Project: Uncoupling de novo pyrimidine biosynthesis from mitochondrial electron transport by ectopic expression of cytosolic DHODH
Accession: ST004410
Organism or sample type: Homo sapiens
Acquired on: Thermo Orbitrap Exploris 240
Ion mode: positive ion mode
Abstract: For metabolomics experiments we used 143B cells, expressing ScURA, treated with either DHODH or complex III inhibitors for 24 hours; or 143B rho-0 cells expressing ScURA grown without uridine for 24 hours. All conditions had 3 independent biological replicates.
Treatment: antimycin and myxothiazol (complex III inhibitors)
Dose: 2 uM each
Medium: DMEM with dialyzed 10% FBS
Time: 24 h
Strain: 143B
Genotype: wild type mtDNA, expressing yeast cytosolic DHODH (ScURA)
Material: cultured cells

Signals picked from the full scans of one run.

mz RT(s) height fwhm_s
526.293 81 2.1e5 9
241.216 81 2.0e5 17
506.361 81 2.0e5 17
241.180 81 2.0e5 15
250.188 81 1.9e5 10
265.180 81 1.9e5 12
299.185 81 1.8e5 7
359.327 81 1.8e5 13
101.052 81 1.7e5 13
310.201 81 1.6e5 20
105.071 81 1.6e5 13
278.183 81 1.5e5 16
282.105 81 1.5e5 13
236.113 81 1.4e5 11
254.248 81 1.4e5 12
255.232 81 1.4e5 21
223.096 81 1.3e5 8
411.238 81 1.3e5 12
452.278 81 1.2e5 12
294.243 82 9.7e5 16
480.345 82 4.5e5 20
404.223 82 3.2e5 11
482.325 82 2.9e5 21
101.060 82 2.9e5 15
466.330 82 2.9e5 17
235.169 82 2.5e5 13
240.196 82 2.4e5 10
199.169 82 2.4e5 18
430.203 82 2.3e5 14
428.264 82 1.9e5 11
327.138 82 1.9e5 13
255.196 82 1.7e5 12
283.190 82 1.7e5 20
159.065 82 1.7e5 7
327.174 82 1.7e5 28
285.170 82 1.6e5 10
376.260 82 1.6e5 20
790.380 82 1.5e5 9
286.201 82 1.5e5 13
245.201 82 1.5e5 16
503.296 82 1.4e5 14
269.175 82 1.4e5 14
525.339 82 1.2e5 18
420.202 82 1.2e5 9
165.127 82 1.2e5 9
344.207 82 1.1e5 5
369.170 83 9.0e5 14
434.339 83 6.6e5 20
311.180 83 5.4e5 30
413.253 83 4.6e5 12
249.206 83 4.6e5 13
445.233 83 4.0e5 16
272.186 83 3.8e5 12
322.238 83 3.2e5 15
310.238 83 2.7e5 17
237.112 83 2.0e5 20
263.091 83 1.9e5 7
272.222 83 1.9e5 12
270.243 83 1.7e5 10
96.795 83 1.7e5 14
205.143 83 1.6e5 7
210.157 83 1.6e5 11
404.179 83 1.4e5 6
508.340 83 1.3e5 9
414.249 83 1.3e5 6
267.159 83 1.2e5 8
83.777 83 1.1e5 4
183.138 84 7.3e5 10
281.102 84 6.9e5 17
373.062 84 6.6e5 10
114.037 84 3.9e5 7
468.309 84 3.7e5 15
419.241 84 3.0e5 20
387.199 84 2.9e5 11
438.298 84 2.6e5 16
411.358 84 2.4e5 16
91.054 84 2.4e5 5
204.105 84 2.2e5 8
278.211 84 2.2e5 18
313.159 84 1.9e5 25
308.222 84 1.7e5 17
191.128 84 1.7e5 12
274.201 84 1.7e5 7
209.117 84 1.6e5 13
229.143 84 1.6e5 10
186.185 84 1.5e5 7
460.269 84 1.5e5 9
209.190 84 1.5e5 13
316.212 84 1.3e5 17
102.091 84 1.3e5 10
288.217 84 1.3e5 9
214.180 84 1.2e5 13
239.201 84 1.2e5 16
274.165 84 1.1e5 12
249.185 85 9.3e5 14
315.174 85 9.2e5 31
163.075 85 7.5e5 10
228.196 85 7.0e5 13
239.128 85 7.0e5 12
191.164 85 5.5e5 9
494.324 85 5.1e5 16
691.187 85 4.6e5 7
502.293 85 4.3e5 17
482.360 85 4.0e5 17
195.138 85 3.7e5 16
211.133 85 3.6e5 10
386.254 85 3.6e5 18
292.227 85 3.1e5 14
258.206 85 2.7e5 8
211.169 85 2.6e5 14
241.143 85 2.5e5 13
454.293 85 2.3e5 18
221.096 85 2.1e5 24
256.191 85 2.1e5 12
307.111 85 2.0e5 7
177.055 85 2.0e5 13
197.154 85 1.9e5 18
193.122 85 1.9e5 17
237.149 85 1.8e5 17
235.154 85 1.7e5 10
570.356 85 1.6e5 14
253.144 85 1.6e5 11
332.280 85 1.5e5 13
221.154 85 1.5e5 9
372.238 85 1.4e5 8
237.196 85 1.3e5 17
358.223 86 7.9e5 11
267.195 86 6.3e5 16
312.253 86 5.1e5 16
387.164 86 3.0e5 14
251.185 86 2.9e5 11
404.189 86 2.8e5 7
266.172 86 2.5e5 6
336.104 86 2.5e5 7
242.175 86 2.2e5 10
213.149 86 2.0e5 20
300.217 86 2.0e5 15
131.107 86 1.9e5 8
238.180 86 1.8e5 11
328.321 86 1.5e5 19
256.154 86 1.5e5 9
225.149 87 7.0e5 12
172.170 87 6.8e5 11
194.118 87 6.4e5 28
289.249 87 5.2e5 7
309.127 87 3.8e5 6
207.138 87 2.8e5 12
169.086 87 2.7e5 12
180.175 87 2.5e5 7
224.186 87 2.5e5 9
197.117 87 2.4e5 17
237.185 87 2.3e5 17
253.180 87 2.2e5 20
328.248 87 2.1e5 18
398.129 87 2.1e5 7
73.065 87 2.1e5 9
223.133 87 2.1e5 8
371.327 87 2.1e5 12
225.185 87 1.9e5 18
476.306 87 1.6e5 10
233.190 87 1.6e5 22
286.238 87 1.2e5 10
317.288 87 1.2e5 5
254.175 87 1.1e5 15
234.149 87 1.1e5 8
497.343 87 8.3e5 19
245.186 87 7.5e5 7
198.185 87 3.7e5 10
181.122 87 3.6e5 13
186.149 87 3.5e5 8
432.280 87 3.3e5 8
200.164 87 2.9e5 15
159.157 87 2.7e5 9
107.070 87 2.6e5 10
408.324 87 2.4e5 18
191.143 87 2.3e5 12
251.201 87 2.1e5 14
320.256 87 2.0e5 16
284.186 87 1.8e5 9
193.159 87 1.7e5 13
178.123 87 1.7e5 17
218.154 87 1.5e5 6
346.259 87 1.4e5 6
238.144 87 1.3e5 11
181.086 87 1.3e5 12
219.175 87 1.2e5 10
458.312 87 1.0e5 5
388.254 88 5.1e5 9
227.164 88 4.2e5 10
272.258 88 3.7e5 17
171.102 88 3.7e5 11
518.322 88 3.1e5 13
217.107 88 2.8e5 13
290.269 88 2.5e5 11
169.122 88 2.4e5 16
223.169 88 2.3e5 16
153.091 88 2.3e5 14
488.173 88 2.1e5 12
179.107 88 2.0e5 12
213.112 88 1.9e5 12
227.128 88 1.8e5 15
260.186 88 1.6e5 12
363.178 88 1.4e5 10
178.159 88 1.4e5 8
190.090 88 1.3e5 4
288.181 88 1.3e5 6
212.201 88 1.3e5 10
123.117 88 1.3e5 6
194.154 88 1.1e5 5
228.159 89 3.6e5 13
257.222 89 2.6e5 10
240.159 89 2.3e5 12
243.207 89 1.8e5 6
177.127 89 1.3e5 6
123.080 89 1.3e5 12
208.133 89 1.2e5 9
209.138 89 1.2e5 7
109.101 89 1.2e5 7
275.233 90 4.7e5 5
179.128 90 3.9e5 7
155.107 90 3.8e5 7
300.290 90 3.6e5 29
184.170 90 3.6e5 7
252.157 90 2.3e5 5
166.159 90 2.2e5 5
216.196 90 1.7e5 6
306.191 90 8.4e4 5
344.228 91 8.9e5 7
231.170 91 8.6e5 6
193.144 91 6.4e5 6
117.091 91 2.3e5 11
165.091 91 2.1e5 13
215.128 91 1.6e5 8
288.290 91 1.4e5 19
95.086 91 1.1e5 9
146.118 91 1.1e5 7
121.101 91 1.0e5 8
165.112 92 9.7e5 4
283.175 92 9.2e5 5
306.181 92 8.3e5 4
156.138 92 6.4e5 6
343.296 92 5.9e5 9
183.102 92 5.7e5 10
180.102 92 4.7e5 10
172.133 92 4.3e5 9
174.149 92 4.1e5 7
226.144 92 3.1e5 8
185.117 92 3.0e5 12
185.128 92 2.9e5 6
170.154 92 2.9e5 4
258.170 92 2.4e5 6
202.086 92 2.4e5 7
122.096 92 2.3e5 7
246.170 92 2.1e5 13
141.091 92 2.0e5 9
164.071 92 1.8e5 7
99.092 92 1.8e5 5
253.155 92 1.8e5 11
136.112 92 1.8e5 7
97.065 92 1.6e5 12
224.128 92 1.5e5 6
180.138 92 1.5e5 6
166.123 92 1.4e5 6
127.075 92 1.4e5 7
146.096 92 1.3e5 10
164.107 92 1.3e5 7
225.196 92 1.2e5 13
107.086 92 1.2e5 9
154.123 92 1.1e5 5
139.075 92 1.1e5 6
162.091 92 1.1e5 6
262.165 92 1.0e5 5
278.160 92 9.4e4 7
170.118 93 1.1e6 6
285.133 93 9.9e5 23
456.126 93 9.3e5 3
314.181 93 8.5e5 4
229.155 93 8.4e5 3
253.128 93 8.3e5 3
186.112 93 8.2e5 5
167.107 93 7.8e5 8
217.155 93 6.9e5 3
270.155 93 6.7e5 4
188.128 93 6.5e5 5
176.074 93 6.0e5 4
228.123 93 5.7e5 4
515.170 93 5.4e5 3
202.144 93 4.6e5 4
284.197 93 4.2e5 8
203.139 93 4.0e5 3
244.154 93 3.5e5 7
219.113 93 3.2e5 8
230.139 93 2.9e5 4
302.160 93 2.8e5 5
276.181 93 2.8e5 7
261.121 93 2.7e5 8
214.107 93 2.7e5 5
212.149 93 2.7e5 3
212.128 93 2.6e5 3
222.113 93 2.5e5 5
216.123 93 2.5e5 9
218.139 93 2.5e5 7
204.123 93 2.4e5 4
133.086 93 2.4e5 5
232.154 93 2.2e5 4
200.128 93 2.2e5 9
199.097 93 2.2e5 5
166.086 93 2.2e5 5
274.274 93 2.2e5 18
196.097 93 1.9e5 5
174.113 93 1.9e5 11
89.060 93 1.9e5 28
132.102 93 1.9e5 13
214.144 93 1.9e5 7
240.123 93 1.8e5 5
182.118 93 1.8e5 7
226.108 93 1.7e5 4
246.134 93 1.4e5 10
234.134 93 1.3e5 4
178.086 93 1.3e5 8
168.138 93 1.2e5 9
158.118 93 1.2e5 6
142.123 93 1.1e5 6
257.150 93 1.0e5 4
135.102 93 1.0e5 9
330.191 94 9.0e5 10
165.076 94 5.0e5 6
388.196 94 3.1e5 5
194.081 94 2.7e5 4
323.089 94 2.4e5 8
215.139 94 2.1e5 4
254.160 94 1.7e5 58
177.112 94 1.5e5 4
494.348 94 1.2e5 6
187.144 94 1.1e5 7
210.197 94 9.1e4 50
353.117 95 8.8e5 5
156.981 95 3.4e5 10
86.060 95 3.0e5 31
101.071 95 2.2e5 4
216.067 95 1.9e5 30
158.096 95 1.8e5 14
375.099 95 1.8e5 6
156.991 95 1.3e5 19
157.989 95 1.2e5 9
148.043 95 8.9e4 10
89.107 95 8.9e4 28
158.081 96 7.5e4 12
299.258 96 6.8e4 35
72.081 97 1.8e5 45
235.080 97 1.7e5 40
244.118 97 1.1e5 13
308.091 97 8.5e4 12
220.935 98 1.0e5 18
193.095 98 8.1e4 17
97.991 98 6.7e4 17
74.096 99 7.7e5 19
172.097 99 6.5e5 14
214.091 99 5.8e5 23
220.124 99 2.5e5 7
163.123 99 2.2e5 11
155.154 99 1.5e5 292
146.027 99 1.3e5 7
90.091 99 1.2e5 32
273.091 99 9.3e4 9
221.118 99 8.9e4 9
220.108 99 8.5e4 8
212.088 99 7.6e4 15
73.028 99 7.5e4 29
239.201 99 6.5e4 45
301.293 99 5.9e4 8
184.097 100 3.6e5 9
453.188 100 2.9e5 9
168.123 100 2.7e5 16
258.074 100 2.4e5 7
167.154 100 1.6e5 33
461.211 100 1.4e5 6
122.081 100 1.4e5 33
206.139 100 1.2e5 13
100.039 100 1.2e5 23
176.971 100 1.2e5 16
410.041 100 1.1e5 15
144.982 100 9.9e4 22
115.088 100 8.4e4 6
362.059 100 6.6e4 10
124.076 100 6.4e4 16
112.076 100 6.3e4 16
304.074 100 6.1e4 9
156.081 100 2.9e5 9
227.175 100 1.7e5 9
198.953 100 9.8e4 15
188.092 100 7.1e4 15
202.107 101 7.7e5 8
146.165 101 4.3e5 21
264.082 101 2.3e5 10
355.064 101 2.2e5 11
113.107 101 1.9e5 48
115.123 101 1.2e5 40
90.055 101 1.1e5 13
142.086 101 8.5e4 19
